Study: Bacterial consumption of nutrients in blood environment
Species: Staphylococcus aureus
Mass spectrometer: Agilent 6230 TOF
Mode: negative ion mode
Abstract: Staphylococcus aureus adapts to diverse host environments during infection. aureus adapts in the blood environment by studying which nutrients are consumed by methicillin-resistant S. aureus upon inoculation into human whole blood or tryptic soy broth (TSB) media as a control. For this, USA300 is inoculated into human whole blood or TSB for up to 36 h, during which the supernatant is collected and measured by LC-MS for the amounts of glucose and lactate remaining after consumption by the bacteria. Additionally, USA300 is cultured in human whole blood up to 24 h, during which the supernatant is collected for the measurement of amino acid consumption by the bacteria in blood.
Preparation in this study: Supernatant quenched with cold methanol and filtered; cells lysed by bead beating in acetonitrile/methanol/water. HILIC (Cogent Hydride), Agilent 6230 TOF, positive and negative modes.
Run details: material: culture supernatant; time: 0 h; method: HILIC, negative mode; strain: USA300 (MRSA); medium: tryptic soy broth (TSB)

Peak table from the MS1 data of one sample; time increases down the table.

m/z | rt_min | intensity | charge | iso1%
90.129 | 9.73 | 8.3e3 | - | -
600.297 | 9.73 | 7.9e3 | 1 | 42
499.174 | 9.73 | 7.8e3 | - | -
325.090 | 9.73 | 7.5e3 | - | -
513.148 | 9.73 | 7.0e3 | - | -
311.024 | 9.73 | 6.9e3 | - | -
343.159 | 9.74 | 9.7e3 | - | -
333.028 | 9.76 | 2.0e4 | 1 | 32
509.042 | 9.76 | 7.8e3 | - | -
475.193 | 9.78 | 2.9e4 | - | -
881.472 | 9.78 | 1.4e4 | 1 | 49
441.053 | 9.78 | 1.3e4 | - | -
207.087 | 9.78 | 1.3e4 | - | -
1145.582 | 9.78 | 7.3e3 | 1 | 72
1135.552 | 9.79 | 1.4e4 | 1 | 59
292.068 | 9.79 | 1.4e4 | - | -
473.201 | 9.83 | 3.3e4 | - | -
495.283 | 9.83 | 8.3e3 | - | -
251.085 | 9.84 | 8.2e3 | - | -
350.100 | 9.88 | 1.1e4 | - | -
555.259 | 9.88 | 8.2e3 | - | -
297.097 | 9.89 | 2.4e4 | - | -
158.990 | 9.89 | 1.6e4 | - | -
323.133 | 9.89 | 1.2e4 | - | -
755.357 | 9.89 | 1.2e4 | 1 | 34
474.205 | 9.89 | 8.9e3 | - | -
668.306 | 9.91 | 7.6e3 | 1 | 47
307.099 | 9.93 | 9.2e3 | - | -
614.223 | 9.93 | 7.7e3 | - | -
548.195 | 9.94 | 3.0e4 | 1 | 25
570.178 | 9.94 | 1.0e4 | - | -
300.092 | 9.96 | 1.0e4 | - | -
385.133 | 9.96 | 8.1e3 | - | -
273.075 | 9.98 | 4.2e4 | 1 | 15
452.250 | 9.98 | 1.8e4 | - | -
365.128 | 9.98 | 1.2e4 | - | -
474.201 | 9.98 | 9.2e3 | - | -
476.197 | 9.98 | 8.1e3 | - | -
372.111 | 9.98 | 6.9e3 | - | -
550.178 | 9.98 | 6.9e3 | - | -
329.145 | 9.99 | 1.6e4 | - | -
283.102 | 9.99 | 9.1e3 | - | -
482.191 | 10.01 | 9.4e3 | - | -
111.861 | 10.01 | 8.3e3 | - | -
499.180 | 10.01 | 6.9e3 | - | -
390.127 | 10.01 | 6.7e3 | - | -
357.133 | 10.03 | 9.1e3 | - | -
389.117 | 10.04 | 4.1e4 | - | -
363.143 | 10.04 | 1.2e4 | - | -
321.128 | 10.04 | 8.7e3 | - | -
136.983 | 10.04 | 8.0e3 | - | -
225.060 | 10.06 | 1.8e4 | - | -
513.222 | 10.06 | 7.0e3 | - | -
112.039 | 10.08 | 5.3e4 | - | -
311.100 | 10.08 | 4.1e4 | 1 | 18
129.975 | 10.08 | 1.5e4 | - | -
390.134 | 10.08 | 7.3e3 | - | -
65.999 | 10.09 | 1.0e4 | - | -
231.046 | 10.09 | 8.2e3 | - | -
216.039 | 10.09 | 6.7e3 | - | -
307.066 | 10.11 | 4.6e4 | 1 | 17
142.928 | 10.11 | 1.2e4 | - | -
894.388 | 10.11 | 1.0e4 | 1 | 52
904.415 | 10.11 | 9.0e3 | 1 | 58
589.311 | 10.11 | 8.2e3 | - | -
251.095 | 10.11 | 7.3e3 | - | -
177.065 | 10.11 | 7.1e3 | - | -
836.429 | 10.13 | 3.6e4 | 1 | 53
145.923 | 10.13 | 2.9e4 | - | -
142.978 | 10.13 | 1.6e4 | - | -
239.981 | 10.13 | 1.3e4 | - | -
229.046 | 10.14 | 2.3e4 | - | -
417.156 | 10.14 | 1.6e4 | - | -
935.519 | 10.14 | 1.3e4 | 1 | 56
696.294 | 10.14 | 1.3e4 | 1 | 43
431.172 | 10.14 | 1.2e4 | - | -
256.067 | 10.14 | 6.5e3 | - | -
115.920 | 10.16 | 1.8e4 | - | -
686.268 | 10.16 | 1.5e4 | 1 | 41
866.406 | 10.16 | 7.6e3 | 1 | 50
193.074 | 10.16 | 7.2e3 | - | -
888.388 | 10.16 | 6.7e3 | 1 | 50
288.075 | 10.18 | 2.2e4 | - | -
447.210 | 10.18 | 1.6e4 | 1 | 30
138.860 | 10.18 | 6.6e3 | - | -
335.106 | 10.19 | 1.2e4 | - | -
393.154 | 10.21 | 1.7e4 | 1 | 23
252.097 | 10.21 | 1.5e4 | - | -
409.182 | 10.21 | 1.3e4 | - | -
477.171 | 10.23 | 5.2e4 | 1 | 24
601.277 | 10.23 | 1.7e4 | 1 | 38
573.318 | 10.23 | 1.4e4 | - | -
137.967 | 10.23 | 1.0e4 | - | -
495.301 | 10.23 | 9.5e3 | - | -
269.088 | 10.24 | 4.0e4 | - | -
366.092 | 10.24 | 2.9e4 | - | -
360.110 | 10.24 | 1.0e4 | - | -
291.070 | 10.24 | 8.5e3 | - | -
380.134 | 10.24 | 8.0e3 | - | -
223.082 | 10.26 | 5.0e4 | 1 | 15
